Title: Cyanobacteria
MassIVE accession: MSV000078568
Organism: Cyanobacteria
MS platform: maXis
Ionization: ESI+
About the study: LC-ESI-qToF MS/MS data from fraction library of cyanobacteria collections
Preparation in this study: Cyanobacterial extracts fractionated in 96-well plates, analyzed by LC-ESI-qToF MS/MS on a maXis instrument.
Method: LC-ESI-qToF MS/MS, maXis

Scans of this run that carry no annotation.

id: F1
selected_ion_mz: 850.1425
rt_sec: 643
moz: [511.5618, 510.6881, 510.5623, 509.5847, 508.5810, 498.9022, 304.9747, 226.9499, 158.9633, 132.9954]
intensity: [39, 12, 100, 14, 34, 11, 17, 29, 14, 13]

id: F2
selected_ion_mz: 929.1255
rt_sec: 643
moz: [511.5613, 510.5605, 509.5835, 508.5787, 468.5082, 362.9225, 294.9373, 265.9663, 226.9509, 200.9523]
intensity: [33, 100, 17, 54, 11, 8, 9, 13, 21, 8]

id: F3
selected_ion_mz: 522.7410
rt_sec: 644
moz: [520.5830, 519.4047, 480.5197, 464.5181, 463.2561, 441.2936, 271.3126, 270.3150, 252.8806, 184.8870]
intensity: [100, 26, 37, 31, 23, 28, 23, 35, 33, 51]

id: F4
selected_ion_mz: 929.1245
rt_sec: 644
moz: [660.8184, 522.5956, 512.5698, 511.5622, 510.5618, 509.5817, 508.5845, 286.3014, 239.1781, 226.9521]
intensity: [11, 8, 16, 41, 100, 25, 67, 7, 8, 14]

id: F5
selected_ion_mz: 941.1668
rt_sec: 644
moz: [702.8502, 524.6064, 523.6033, 522.6595, 522.5963, 520.5744, 520.3922, 510.5610, 430.9103, 226.9509]
intensity: [8, 8, 40, 11, 100, 16, 9, 7, 9, 20]

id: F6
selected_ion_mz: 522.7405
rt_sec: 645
moz: [520.5795, 520.3257, 519.4039, 480.5492, 480.5115, 465.5191, 388.8535, 270.3176, 270.2815, 184.8873]
intensity: [100, 55, 88, 64, 91, 58, 56, 72, 58, 70]

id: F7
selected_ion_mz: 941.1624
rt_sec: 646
moz: [770.8453, 524.6082, 523.5968, 522.5977, 519.3992, 442.3026, 430.9162, 362.9222, 226.9508, 158.9610]
intensity: [7, 8, 50, 100, 6, 9, 8, 8, 13, 7]

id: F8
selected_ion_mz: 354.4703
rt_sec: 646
moz: [352.2932, 301.2892, 300.2988, 285.3040, 284.2953, 268.0617, 266.2762, 184.9886, 183.1072, 168.1725]
intensity: [41, 44, 43, 60, 100, 53, 49, 51, 36, 37]

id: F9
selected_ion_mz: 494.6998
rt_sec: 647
moz: [492.5470, 491.7761, 463.7711, 430.9148, 362.9284, 270.3248, 251.1963, 226.9498, 191.1444, 158.9596]
intensity: [72, 26, 29, 52, 27, 25, 30, 100, 25, 39]

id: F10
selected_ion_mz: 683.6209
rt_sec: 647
moz: [681.4193, 350.9875, 331.1650, 272.9905, 267.1767, 265.9670, 226.9481, 221.9694, 199.0928, 176.9673]
intensity: [30, 25, 30, 26, 30, 53, 100, 24, 25, 24]

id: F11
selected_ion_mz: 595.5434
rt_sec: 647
moz: [563.3603, 525.2811, 362.9146, 320.8619, 285.3029, 252.8716, 226.9566, 171.0645, 158.9706, 94.0643]
intensity: [47, 100, 62, 61, 47, 88, 86, 47, 53, 47]

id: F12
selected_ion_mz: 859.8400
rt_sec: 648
moz: [443.3052, 442.2994, 441.2962, 438.4904, 320.8604, 226.9463]
intensity: [6, 28, 100, 3, 2, 3]

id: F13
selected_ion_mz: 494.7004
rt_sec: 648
moz: [492.5464, 492.2957, 464.2761, 463.7918, 455.3214, 270.3146, 251.1948, 240.8736, 226.9498, 156.0748]
intensity: [55, 20, 19, 20, 31, 28, 37, 19, 100, 19]

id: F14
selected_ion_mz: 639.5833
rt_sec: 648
moz: [637.4485, 637.3885, 570.3057, 432.9065, 401.9333, 375.1989, 303.8363, 255.2264, 226.9494, 141.0556]
intensity: [70, 50, 49, 49, 50, 80, 53, 52, 100, 57]

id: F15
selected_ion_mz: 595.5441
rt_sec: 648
moz: [594.0199, 592.4062, 525.2817, 456.8306, 430.9121, 362.9207, 227.9584, 226.9516, 210.1257, 184.8844]
intensity: [43, 42, 60, 48, 46, 39, 45, 100, 46, 47]

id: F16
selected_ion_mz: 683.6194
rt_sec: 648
moz: [681.4838, 615.3464, 546.4276, 374.8944, 317.9065, 219.9519, 198.9773, 155.0697, 150.1283, 129.9930]
intensity: [100, 76, 81, 79, 70, 71, 70, 83, 71, 79]

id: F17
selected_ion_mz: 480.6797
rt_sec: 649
moz: [478.3272, 443.3058, 442.3024, 441.2958, 412.2455, 370.3347, 353.2950, 258.2836, 256.2632, 228.2294]
intensity: [4, 5, 30, 100, 4, 4, 4, 4, 9, 4]

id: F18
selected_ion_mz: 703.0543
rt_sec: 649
moz: [701.4038, 566.8848, 498.9022, 430.9096, 419.3173, 402.3715, 362.9261, 294.9377, 226.9513, 158.9627]
intensity: [18, 37, 23, 49, 11, 9, 16, 11, 100, 21]

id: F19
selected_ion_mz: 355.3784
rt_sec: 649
moz: [353.3025, 337.3528, 315.1602, 314.1966, 311.3147, 288.9307, 287.1241, 284.2875, 268.2965, 255.8674]
intensity: [100, 99, 66, 71, 71, 60, 81, 70, 59, 64]

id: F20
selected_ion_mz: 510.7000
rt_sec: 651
moz: [508.5819, 508.3039, 507.3178, 492.5539, 442.3008, 441.2970, 283.3193, 282.3145, 255.2850, 254.2813]
intensity: [100, 3, 5, 6, 3, 9, 4, 6, 4, 13]

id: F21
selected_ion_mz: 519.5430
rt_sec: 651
moz: [517.5347, 517.3782, 501.3983, 461.8970, 442.3344, 441.2982, 292.1978, 291.1924, 271.3205, 270.3148]
intensity: [53, 89, 40, 31, 29, 78, 59, 100, 25, 90]

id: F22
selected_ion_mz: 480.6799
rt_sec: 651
moz: [443.2921, 442.3018, 441.2986, 352.1371, 282.3157, 254.2864, 244.2894, 242.2805, 240.2819, 228.2686]
intensity: [8, 33, 100, 8, 8, 19, 8, 9, 9, 16]

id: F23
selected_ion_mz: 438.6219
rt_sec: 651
moz: [436.4475, 401.4226, 371.2294, 368.9481, 306.1097, 267.2519, 243.1277, 217.1113, 203.1223, 166.0920]
intensity: [75, 89, 97, 100, 89, 81, 82, 79, 78, 75]

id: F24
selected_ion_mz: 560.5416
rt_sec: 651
moz: [558.5593, 556.5781, 523.3577, 515.3320, 482.5396, 397.2557, 307.1829, 294.2790, 226.9389, 158.9646]
intensity: [100, 79, 85, 82, 76, 81, 76, 89, 82, 81]

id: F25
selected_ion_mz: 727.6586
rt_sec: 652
moz: [698.8239, 686.4593, 685.4364, 657.3796, 524.9994, 459.3391, 320.8696, 311.2506, 252.8725, 226.9486]
intensity: [58, 71, 100, 61, 51, 59, 58, 70, 50, 75]

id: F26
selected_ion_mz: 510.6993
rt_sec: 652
moz: [508.5815, 508.3345, 507.3270, 492.5529, 442.3004, 441.2959, 282.3156, 258.2771, 256.2996, 254.2836]
intensity: [100, 2, 3, 6, 4, 7, 4, 4, 2, 5]

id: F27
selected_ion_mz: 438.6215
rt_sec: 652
moz: [402.2681, 374.6529, 350.1870, 343.9080, 337.1193, 324.8952, 315.1581, 253.8760, 186.2306, 124.1111]
intensity: [69, 53, 57, 51, 51, 59, 100, 53, 73, 53]

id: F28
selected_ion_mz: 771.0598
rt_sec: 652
moz: [703.8770, 702.8553, 634.8777, 566.8861, 498.8999, 441.2960, 430.9169, 362.9219, 226.9500, 158.9634]
intensity: [14, 14, 16, 24, 35, 11, 17, 19, 100, 41]

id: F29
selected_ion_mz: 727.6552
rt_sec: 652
moz: [685.4336, 675.2361, 524.8215, 456.8415, 419.3896, 388.9124, 362.9203, 311.2533, 252.8736, 226.9521]
intensity: [52, 36, 48, 38, 42, 45, 52, 53, 46, 100]

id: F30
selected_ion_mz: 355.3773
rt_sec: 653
moz: [338.2020, 336.2581, 315.1652, 220.9485, 217.0764, 216.9174, 205.1438, 189.0600, 149.0108, 117.1086]
intensity: [65, 71, 100, 91, 61, 58, 77, 80, 65, 64]

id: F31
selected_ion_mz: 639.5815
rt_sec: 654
moz: [637.3008, 570.3126, 436.9958, 368.9523, 367.0858, 269.9719, 265.9677, 245.0989, 226.9514, 183.1026]
intensity: [82, 56, 57, 58, 58, 64, 60, 60, 100, 58]

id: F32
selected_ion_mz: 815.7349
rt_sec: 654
moz: [812.5650, 565.1406, 456.8338, 430.9056, 364.1298, 359.8445, 294.9418, 227.9594, 226.9540, 200.9534]
intensity: [26, 29, 26, 30, 35, 26, 30, 26, 100, 46]

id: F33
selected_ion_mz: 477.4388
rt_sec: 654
moz: [475.8192, 475.3059, 441.2977, 386.0030, 327.2022, 284.2985, 257.2718, 256.2674, 226.9451, 173.1192]
intensity: [50, 67, 100, 46, 45, 96, 54, 53, 46, 46]

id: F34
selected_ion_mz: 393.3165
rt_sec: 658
moz: [391.1874, 391.1284, 339.2303, 291.8910, 271.0773, 252.9700, 226.9508, 158.9946, 158.9669, 109.0962]
intensity: [55, 65, 72, 53, 87, 48, 86, 47, 100, 53]

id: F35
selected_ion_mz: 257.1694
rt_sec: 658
moz: [255.1978, 255.1598, 248.8507, 239.1384, 187.0650, 173.1058, 161.0433, 119.0499]
intensity: [100, 65, 82, 48, 65, 77, 92, 77]

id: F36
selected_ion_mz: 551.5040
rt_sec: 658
moz: [548.8082, 493.5511, 492.5480, 485.3042, 483.2670, 385.2404, 375.9903, 340.3571, 226.9490, 122.0955]
intensity: [57, 77, 63, 66, 54, 62, 58, 100, 92, 58]

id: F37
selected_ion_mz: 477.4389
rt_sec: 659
moz: [475.4215, 475.3370, 475.1049, 474.3505, 341.0431, 326.3492, 293.2114, 256.2618, 228.2256, 226.9543]
intensity: [47, 100, 67, 66, 52, 52, 51, 81, 86, 52]

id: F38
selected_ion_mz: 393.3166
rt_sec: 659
moz: [391.2975, 390.2276, 384.2216, 376.1560, 372.2455, 351.2225, 229.0295, 180.1765, 158.9628, 129.0897]
intensity: [61, 47, 51, 51, 59, 53, 59, 68, 100, 49]

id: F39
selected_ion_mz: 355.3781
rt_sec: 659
moz: [353.2597, 343.1922, 337.1446, 325.3182, 240.1767, 226.9895, 226.9536, 198.8599, 187.0564, 97.1007]
intensity: [100, 59, 66, 62, 58, 69, 56, 63, 82, 82]

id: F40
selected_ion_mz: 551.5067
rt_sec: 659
moz: [549.3301, 494.5600, 493.5499, 492.5511, 482.2641, 481.2614, 341.3701, 340.3538, 289.2468, 282.3198]
intensity: [45, 36, 40, 43, 49, 100, 40, 76, 39, 43]

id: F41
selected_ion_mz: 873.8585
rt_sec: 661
moz: [566.8940, 455.3097, 443.3055, 442.2924, 441.2976, 438.4989, 430.9140, 362.9310, 265.9626, 226.9492]
intensity: [18, 100, 20, 15, 83, 28, 26, 17, 24, 61]

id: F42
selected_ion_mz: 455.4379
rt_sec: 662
moz: [453.2946, 453.2201, 452.4892, 315.1588, 289.0857, 287.0831, 263.1167, 252.8734, 198.2231, 184.8857]
intensity: [53, 62, 98, 100, 77, 52, 56, 84, 63, 79]

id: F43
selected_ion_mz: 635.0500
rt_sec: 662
moz: [633.4520, 633.3793, 569.3209, 457.8463, 430.9130, 362.9228, 252.8807, 228.9531, 226.9507, 158.9636]
intensity: [15, 15, 16, 15, 49, 62, 14, 18, 100, 38]

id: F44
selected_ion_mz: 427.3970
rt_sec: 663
moz: [425.4473, 425.3515, 424.4478, 359.1601, 311.2896, 226.9510, 186.2246, 161.1313, 158.9646, 156.9909]
intensity: [17, 11, 13, 11, 10, 100, 16, 14, 10, 10]

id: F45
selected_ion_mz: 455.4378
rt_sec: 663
moz: [453.3660, 414.2755, 413.2687, 351.6919, 330.1371, 275.1081, 259.2742, 226.2434, 185.8855, 171.0175]
intensity: [82, 69, 78, 57, 64, 100, 57, 54, 58, 56]

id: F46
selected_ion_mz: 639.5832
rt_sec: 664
moz: [569.3179, 563.3755, 431.9243, 391.1945, 284.8156, 243.1147, 195.1009, 171.0591, 158.9666, 136.1130]
intensity: [100, 34, 48, 34, 35, 34, 35, 37, 40, 36]

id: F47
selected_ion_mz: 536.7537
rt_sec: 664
moz: [535.1612, 534.5877, 533.5803, 533.4963, 520.5856, 327.9824, 321.8032, 265.9610, 246.1021, 226.9481]
intensity: [63, 54, 59, 44, 59, 44, 41, 100, 44, 54]

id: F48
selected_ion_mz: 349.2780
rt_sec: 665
moz: [347.2156, 347.1624, 347.1262, 321.1972, 265.1480, 260.2398, 245.1140, 218.1737, 151.0993, 143.0312]
intensity: [62, 71, 100, 38, 54, 38, 49, 37, 46, 43]

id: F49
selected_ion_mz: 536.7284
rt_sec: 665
moz: [534.5695, 533.5656, 492.5565, 469.8326, 453.7862, 265.9649, 226.9509, 185.8939, 158.9646, 98.9584]
intensity: [78, 100, 47, 42, 71, 79, 74, 37, 37, 42]

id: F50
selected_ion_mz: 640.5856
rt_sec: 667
moz: [640.5784, 638.4652, 569.3098, 371.8087, 336.9388, 283.2634, 265.9818, 229.0962, 226.9559, 158.9646]
intensity: [100, 48, 33, 36, 33, 39, 36, 33, 88, 49]

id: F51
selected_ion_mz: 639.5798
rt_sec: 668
moz: [637.3423, 570.3318, 569.3129, 545.3939, 524.8484, 506.4734, 401.9551, 362.9352, 309.1430, 283.2725]
intensity: [62, 73, 70, 64, 63, 53, 60, 62, 67, 100]

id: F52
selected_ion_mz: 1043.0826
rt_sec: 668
moz: [838.8411, 770.8472, 679.4115, 510.5519, 498.8975, 430.9120, 362.9276, 310.9193, 226.9523, 158.9631]
intensity: [16, 19, 13, 16, 25, 38, 36, 12, 100, 13]

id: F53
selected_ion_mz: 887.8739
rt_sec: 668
moz: [856.1115, 815.4977, 468.5143, 456.3135, 455.3140, 438.5054, 430.9147, 362.9239, 243.9430, 226.9507]
intensity: [12, 11, 21, 30, 100, 17, 11, 20, 14, 31]

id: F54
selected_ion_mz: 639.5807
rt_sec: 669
moz: [636.3790, 621.6780, 507.1358, 485.9002, 401.9349, 272.7020, 257.0664, 209.1155, 162.1286, 152.0378]
intensity: [100, 80, 90, 85, 73, 88, 83, 77, 83, 77]

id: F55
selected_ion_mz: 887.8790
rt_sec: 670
moz: [810.2834, 544.4114, 466.5340, 457.3185, 456.3153, 455.3132, 450.4999, 438.4984, 226.9537, 198.9754]
intensity: [8, 9, 8, 19, 21, 100, 8, 14, 14, 8]

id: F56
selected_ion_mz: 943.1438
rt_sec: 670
moz: [523.5944, 522.5955, 521.4169, 511.5627, 510.5584, 509.5869, 508.5821, 362.9223, 265.9608, 226.9520]
intensity: [14, 43, 9, 25, 100, 12, 42, 11, 22, 19]

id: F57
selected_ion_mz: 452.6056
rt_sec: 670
moz: [451.0744, 385.1825, 343.1561, 329.1666, 315.1564, 257.2703, 254.2755, 231.0550, 229.2349, 226.2502]
intensity: [66, 65, 75, 72, 100, 79, 62, 60, 60, 62]

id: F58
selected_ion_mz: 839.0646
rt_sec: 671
moz: [702.8594, 634.8652, 566.8833, 498.8951, 455.3158, 430.9142, 362.9219, 265.9655, 226.9501, 158.9646]
intensity: [13, 14, 14, 10, 8, 30, 12, 12, 100, 11]

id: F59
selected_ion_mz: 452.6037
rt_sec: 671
moz: [432.7459, 397.1877, 320.8620, 286.3088, 254.2830, 230.2476, 228.2308, 227.2684, 184.8807, 100.0739]
intensity: [62, 54, 51, 54, 52, 51, 100, 52, 45, 45]

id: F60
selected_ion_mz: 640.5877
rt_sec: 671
moz: [640.5889, 637.4000, 631.4280, 407.1992, 372.2801, 364.9178, 363.9163, 283.2624, 185.0782, 122.0932]
intensity: [76, 100, 69, 56, 56, 55, 64, 55, 60, 60]

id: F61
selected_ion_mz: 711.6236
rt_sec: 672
moz: [709.5950, 709.5189, 709.4799, 708.5121, 664.4555, 663.4536, 441.3026, 362.9270, 226.9517, 158.9617]
intensity: [39, 21, 19, 27, 16, 19, 17, 19, 100, 17]

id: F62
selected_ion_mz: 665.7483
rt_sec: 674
moz: [663.4593, 663.2421, 662.4689, 430.9146, 362.9265, 311.2876, 283.2664, 226.9487, 158.9625, 125.0992]
intensity: [25, 19, 38, 44, 63, 26, 26, 100, 20, 22]

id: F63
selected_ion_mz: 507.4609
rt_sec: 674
moz: [492.5436, 442.3026, 437.2311, 338.3806, 282.3143, 268.2983, 258.2792, 256.2990, 254.2820, 226.9529]
intensity: [100, 42, 50, 28, 74, 40, 25, 53, 73, 30]

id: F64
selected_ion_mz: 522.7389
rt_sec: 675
moz: [520.5815, 481.5151, 480.5133, 464.5207, 456.3123, 455.3113, 320.8646, 270.3162, 253.2105, 184.8885]
intensity: [68, 66, 95, 58, 42, 100, 81, 60, 64, 75]

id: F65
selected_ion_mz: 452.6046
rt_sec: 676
moz: [419.2312, 337.2356, 327.9322, 298.3129, 291.2383, 256.2658, 254.2798, 228.2320, 216.9848, 102.0903]
intensity: [29, 40, 32, 30, 29, 47, 41, 100, 29, 28]

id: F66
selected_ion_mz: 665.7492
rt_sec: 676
moz: [663.9595, 663.4741, 663.4333, 498.8997, 430.9108, 362.9256, 311.2897, 226.9494, 200.9471, 158.9610]
intensity: [25, 94, 50, 26, 100, 72, 28, 92, 41, 79]

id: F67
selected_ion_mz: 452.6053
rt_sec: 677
moz: [449.3302, 436.4844, 415.2773, 312.3335, 258.2826, 229.2333, 228.2306, 226.2515, 200.2001, 195.1264]
intensity: [39, 56, 42, 50, 42, 65, 100, 91, 57, 38]

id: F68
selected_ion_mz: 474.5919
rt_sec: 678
moz: [472.4904, 471.3479, 471.3078, 441.7812, 319.1755, 203.0629, 200.9476, 172.1179, 149.0350, 127.1508]
intensity: [100, 55, 69, 60, 63, 60, 68, 63, 84, 55]

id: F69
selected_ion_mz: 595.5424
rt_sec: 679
moz: [593.4775, 525.2854, 498.2845, 497.2778, 456.8366, 362.9253, 356.8311, 257.2765, 226.9494, 158.9689]
intensity: [48, 49, 26, 100, 19, 22, 19, 19, 90, 30]

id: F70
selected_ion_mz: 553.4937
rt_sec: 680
moz: [551.6308, 551.3553, 550.6249, 508.5370, 498.2815, 497.2783, 492.5552, 442.2289, 441.2117, 340.3610]
intensity: [27, 77, 34, 13, 52, 100, 17, 13, 19, 13]

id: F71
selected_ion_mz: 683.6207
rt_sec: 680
moz: [682.0978, 681.3931, 681.2667, 617.3434, 566.2178, 496.9121, 393.2084, 233.1763, 226.9514, 150.1266]
intensity: [54, 54, 66, 54, 51, 57, 53, 50, 100, 92]

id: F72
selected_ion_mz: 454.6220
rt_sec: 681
moz: [452.4818, 437.4967, 436.4833, 420.8905, 327.3700, 315.1588, 258.2819, 228.2320, 226.2531, 209.2268]
intensity: [100, 6, 6, 5, 5, 5, 5, 6, 15, 6]

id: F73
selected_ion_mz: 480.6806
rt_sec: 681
moz: [478.2314, 442.3040, 441.2944, 344.1358, 324.3637, 263.7045, 229.2701, 228.2740, 226.9459, 226.2511]
intensity: [24, 62, 100, 23, 24, 25, 26, 26, 44, 26]

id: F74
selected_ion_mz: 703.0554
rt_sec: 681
moz: [701.4000, 700.6745, 566.8843, 498.9021, 431.9193, 430.9160, 362.9252, 227.9510, 226.9507, 158.9615]
intensity: [13, 11, 13, 17, 19, 96, 35, 18, 100, 26]

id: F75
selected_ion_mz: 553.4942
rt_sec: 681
moz: [551.8211, 551.6315, 551.3522, 550.6237, 508.5467, 499.2814, 498.2820, 497.2766, 492.5425, 226.9502]
intensity: [22, 45, 100, 37, 15, 13, 40, 66, 32, 15]

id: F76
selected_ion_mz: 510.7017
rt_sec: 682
moz: [508.5805, 508.3208, 507.7996, 507.3107, 492.5558, 469.3237, 282.3164, 258.2765, 254.2844]
intensity: [100, 2, 4, 3, 2, 5, 5, 2, 3]

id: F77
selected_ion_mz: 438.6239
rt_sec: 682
moz: [436.2951, 342.3146, 273.0556, 270.3095, 268.3025, 240.2594, 232.1500, 214.2543, 184.9965, 161.0832]
intensity: [66, 57, 59, 100, 91, 57, 56, 66, 61, 63]

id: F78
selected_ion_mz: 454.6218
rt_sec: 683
moz: [452.4805, 413.2682, 284.2883, 255.2846, 229.1343, 228.2362, 226.9530, 226.2528, 184.8848, 109.1042]
intensity: [100, 10, 9, 11, 10, 10, 9, 38, 14, 11]

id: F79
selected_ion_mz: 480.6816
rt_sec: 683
moz: [451.2074, 442.3016, 441.2965, 419.2345, 345.9132, 295.2035, 254.2846, 149.0222, 141.1264, 127.1481]
intensity: [22, 89, 100, 26, 23, 28, 49, 24, 28, 27]

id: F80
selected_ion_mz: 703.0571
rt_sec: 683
moz: [701.3934, 634.8785, 566.8868, 499.0378, 498.9004, 431.9235, 430.9122, 362.9279, 226.9489, 158.9620]
intensity: [9, 8, 32, 7, 23, 8, 45, 20, 100, 15]

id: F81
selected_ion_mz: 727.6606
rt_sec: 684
moz: [687.4414, 686.4539, 685.4300, 657.3746, 588.7986, 524.8256, 392.3243, 320.8618, 306.1921, 226.9479]
intensity: [25, 46, 100, 22, 21, 19, 18, 21, 23, 34]

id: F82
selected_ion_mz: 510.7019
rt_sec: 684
moz: [508.5816, 508.3392, 507.8017, 507.3287, 492.5511, 441.2931, 283.3170, 282.3173, 256.2976, 254.2852]
intensity: [100, 3, 4, 5, 6, 5, 2, 3, 3, 6]

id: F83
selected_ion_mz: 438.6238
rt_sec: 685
moz: [436.1949, 357.1462, 310.2793, 304.9825, 301.9179, 273.0525, 271.3225, 268.3157, 242.2815, 233.1030]
intensity: [95, 80, 90, 93, 83, 100, 100, 90, 78, 88]

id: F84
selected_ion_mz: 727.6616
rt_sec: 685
moz: [725.4441, 725.4030, 687.4327, 686.4414, 685.4363, 657.3596, 252.8859, 226.9516, 216.9162, 185.9016]
intensity: [23, 18, 19, 36, 100, 20, 21, 27, 19, 19]

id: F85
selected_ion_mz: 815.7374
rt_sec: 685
moz: [813.6551, 653.0171, 645.9485, 607.3471, 406.9655, 362.9256, 273.2267, 257.1128, 226.9482, 153.0717]
intensity: [35, 27, 28, 24, 24, 33, 26, 24, 100, 27]

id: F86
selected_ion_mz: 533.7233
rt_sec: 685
moz: [531.5363, 531.4385, 531.3870, 531.3461, 453.7810, 284.2973, 265.9619, 228.9538, 226.9490, 158.9615]
intensity: [20, 46, 22, 26, 19, 27, 25, 21, 100, 22]

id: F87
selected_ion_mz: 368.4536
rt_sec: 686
moz: [327.3468, 327.1967, 326.3424, 320.8752, 308.3278, 283.3192, 282.3163, 277.0647, 129.9876, 110.0977]
intensity: [15, 10, 54, 15, 25, 22, 100, 11, 31, 11]

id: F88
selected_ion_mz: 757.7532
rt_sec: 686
moz: [755.8505, 755.4536, 754.5848, 362.9305, 341.2806, 309.2494, 265.9645, 250.8783, 226.9533, 216.9236]
intensity: [32, 99, 32, 44, 37, 30, 54, 32, 100, 32]

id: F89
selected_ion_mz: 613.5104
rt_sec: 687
moz: [611.3327, 610.3706, 602.7996, 593.8445, 581.3289, 461.2622, 356.0780, 355.0687, 327.2327, 255.2367]
intensity: [81, 59, 52, 51, 49, 51, 51, 100, 54, 47]

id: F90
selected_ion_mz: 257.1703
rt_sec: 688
moz: [255.1917, 255.1472, 255.1155, 255.0742, 239.1497, 202.1467, 175.1106]
intensity: [100, 71, 62, 68, 86, 91, 70]

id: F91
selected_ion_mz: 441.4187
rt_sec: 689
moz: [439.5083, 439.2407, 438.5023, 438.2260, 419.2594, 374.9948, 371.2322, 347.1915, 226.9638, 197.0791]
intensity: [71, 22, 100, 9, 7, 7, 8, 8, 9, 8]

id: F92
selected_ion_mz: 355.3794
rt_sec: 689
moz: [353.3020, 315.1667, 291.2177, 229.0292, 187.0602, 122.1018]
intensity: [71, 57, 70, 57, 87, 100]

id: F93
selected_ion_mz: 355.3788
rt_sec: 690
moz: [353.3069, 353.2718, 353.1671, 315.1523, 311.1771, 289.1364, 287.1138, 243.0462, 226.9500, 158.9615]
intensity: [47, 100, 48, 42, 44, 42, 44, 38, 48, 42]

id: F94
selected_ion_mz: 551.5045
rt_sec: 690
moz: [549.4592, 548.5768, 548.4683, 508.5441, 492.5560, 481.5219, 481.2567, 470.3362, 226.9560, 158.9742]
intensity: [21, 20, 22, 100, 19, 17, 34, 15, 15, 18]

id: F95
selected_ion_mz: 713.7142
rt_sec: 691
moz: [711.4196, 710.4693, 709.6027, 585.4192, 362.9246, 333.1152, 272.9768, 265.9742, 256.0005, 226.9507]
intensity: [100, 25, 45, 24, 31, 34, 22, 23, 23, 68]

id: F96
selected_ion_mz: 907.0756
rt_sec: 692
moz: [905.5633, 904.5660, 903.5642, 770.8525, 634.8716, 498.9048, 430.9088, 362.9214, 226.9505, 158.9624]
intensity: [13, 17, 18, 18, 15, 11, 14, 14, 100, 11]

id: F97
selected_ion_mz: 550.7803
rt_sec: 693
moz: [548.4344, 547.4290, 537.9201, 509.5450, 508.5403, 506.5230, 503.2393, 493.5582, 492.5455, 481.2575]
intensity: [69, 90, 28, 33, 100, 30, 29, 28, 54, 77]

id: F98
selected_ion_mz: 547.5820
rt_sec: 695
moz: [545.4094, 545.3723, 529.4211, 529.3691, 493.5440, 492.5423, 481.2631, 291.1969, 282.3105, 162.9429]
intensity: [53, 55, 44, 40, 35, 58, 62, 100, 39, 36]

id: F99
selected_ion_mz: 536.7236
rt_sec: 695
moz: [534.5825, 534.3591, 533.5747, 451.7859, 401.9395, 284.2992, 266.9628, 265.9632, 226.9493, 129.9880]
intensity: [60, 31, 59, 32, 37, 39, 39, 100, 42, 47]

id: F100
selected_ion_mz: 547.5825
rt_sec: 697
moz: [545.9045, 545.5874, 545.3691, 544.5339, 529.4280, 492.5454, 481.2599, 291.1972, 279.1601, 273.1841]
intensity: [48, 51, 98, 55, 61, 54, 84, 100, 50, 74]

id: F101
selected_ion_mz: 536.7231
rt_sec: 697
moz: [534.5778, 533.5671, 532.8827, 471.7895, 401.9408, 284.2922, 265.9631, 226.9489, 197.9747, 158.9673]
intensity: [58, 100, 32, 34, 35, 42, 38, 41, 31, 40]

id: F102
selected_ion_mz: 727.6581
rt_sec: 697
moz: [724.5270, 686.4394, 685.4363, 671.5970, 592.8334, 422.8965, 362.9348, 291.2188, 252.8827, 158.9636]
intensity: [27, 53, 100, 26, 41, 25, 41, 25, 40, 61]

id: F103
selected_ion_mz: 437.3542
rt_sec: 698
moz: [435.1606, 368.1726, 300.9585, 298.9667, 265.9751, 261.1556, 242.2412, 198.9976, 184.8844, 155.0355]
intensity: [68, 67, 65, 68, 70, 63, 65, 70, 100, 83]

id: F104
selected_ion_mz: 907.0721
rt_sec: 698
moz: [903.5847, 770.8552, 702.8629, 634.8802, 566.8866, 498.9040, 430.9207, 294.9375, 226.9521, 158.9613]
intensity: [23, 25, 39, 42, 15, 16, 24, 23, 100, 18]

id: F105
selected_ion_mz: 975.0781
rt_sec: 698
moz: [838.8448, 702.8652, 566.8972, 547.4230, 465.2083, 430.9146, 362.9242, 294.9419, 226.9507, 158.9667]
intensity: [32, 29, 26, 14, 14, 27, 31, 14, 100, 19]

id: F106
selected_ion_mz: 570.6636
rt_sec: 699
moz: [567.3036, 526.4569, 525.4467, 269.2113, 251.1992, 233.1902, 226.9472, 216.1857, 215.1798, 163.1120]
intensity: [25, 24, 28, 63, 100, 61, 36, 26, 25, 34]

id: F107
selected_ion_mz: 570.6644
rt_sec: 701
moz: [531.5324, 530.5221, 526.4559, 433.9920, 269.2051, 251.2028, 233.1875, 226.9521, 215.1788, 135.1126]
intensity: [23, 28, 24, 18, 48, 100, 34, 21, 19, 22]

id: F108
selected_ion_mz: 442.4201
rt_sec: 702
moz: [440.5092, 439.5009, 301.3722, 287.0631, 275.1016, 264.9339, 260.2331, 230.1176, 218.1205, 158.9617]
intensity: [62, 100, 50, 50, 73, 49, 49, 48, 48, 46]

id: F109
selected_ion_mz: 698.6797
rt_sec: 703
moz: [696.6378, 696.4941, 634.8702, 566.8835, 498.8994, 430.9112, 427.8628, 362.9274, 226.9501, 158.9631]
intensity: [13, 12, 15, 23, 17, 36, 17, 30, 100, 37]

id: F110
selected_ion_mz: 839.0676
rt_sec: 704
moz: [772.5016, 770.8577, 703.8550, 702.8660, 566.8843, 498.9034, 430.9070, 362.9325, 226.9528, 158.9640]
intensity: [15, 20, 15, 24, 42, 28, 33, 27, 100, 36]

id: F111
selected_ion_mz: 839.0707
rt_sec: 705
moz: [771.5189, 770.8597, 702.8566, 634.8719, 566.8907, 498.8955, 430.9088, 362.9258, 226.9513, 158.9633]
intensity: [9, 12, 25, 19, 33, 13, 15, 15, 100, 36]

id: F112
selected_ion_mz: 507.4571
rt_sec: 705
moz: [505.3061, 492.5538, 441.3002, 438.2412, 437.2380, 286.3085, 282.3176, 258.2800, 256.2627, 254.2861]
intensity: [26, 47, 32, 22, 60, 49, 60, 32, 51, 100]

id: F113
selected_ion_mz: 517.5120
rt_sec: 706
moz: [515.3593, 514.5364, 403.8007, 345.2143, 312.9352, 294.9405, 279.8207, 243.9400, 226.9830, 226.9524]
intensity: [100, 99, 91, 71, 71, 70, 71, 73, 77, 88]

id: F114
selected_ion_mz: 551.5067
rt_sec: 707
moz: [549.4446, 548.4434, 509.5467, 508.5448, 492.5555, 357.1194, 282.3161, 256.2640, 243.0744, 103.0393]
intensity: [8, 11, 35, 100, 17, 8, 10, 13, 8, 7]

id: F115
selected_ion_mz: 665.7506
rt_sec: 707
moz: [663.4426, 529.0249, 498.9027, 430.9164, 362.9261, 311.2950, 306.9798, 304.9334, 226.9521, 158.9649]
intensity: [53, 27, 33, 67, 77, 31, 29, 26, 67, 100]

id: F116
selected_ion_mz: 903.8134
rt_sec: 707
moz: [901.7944, 702.8724, 661.3047, 634.8686, 566.8867, 430.9116, 362.9290, 294.9362, 226.9514, 158.9621]
intensity: [20, 22, 18, 42, 30, 47, 33, 21, 100, 39]

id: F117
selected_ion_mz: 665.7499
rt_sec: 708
moz: [663.4468, 662.4758, 498.8783, 430.9128, 362.9253, 283.2628, 265.9573, 226.9489, 160.1227, 158.9645]
intensity: [60, 45, 41, 60, 58, 92, 44, 100, 44, 70]

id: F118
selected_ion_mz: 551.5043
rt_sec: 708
moz: [548.4432, 510.5520, 509.5477, 508.5440, 492.5497, 481.2644, 465.2515, 256.9629, 254.2827, 199.0897]
intensity: [23, 11, 86, 100, 12, 15, 10, 10, 12, 13]
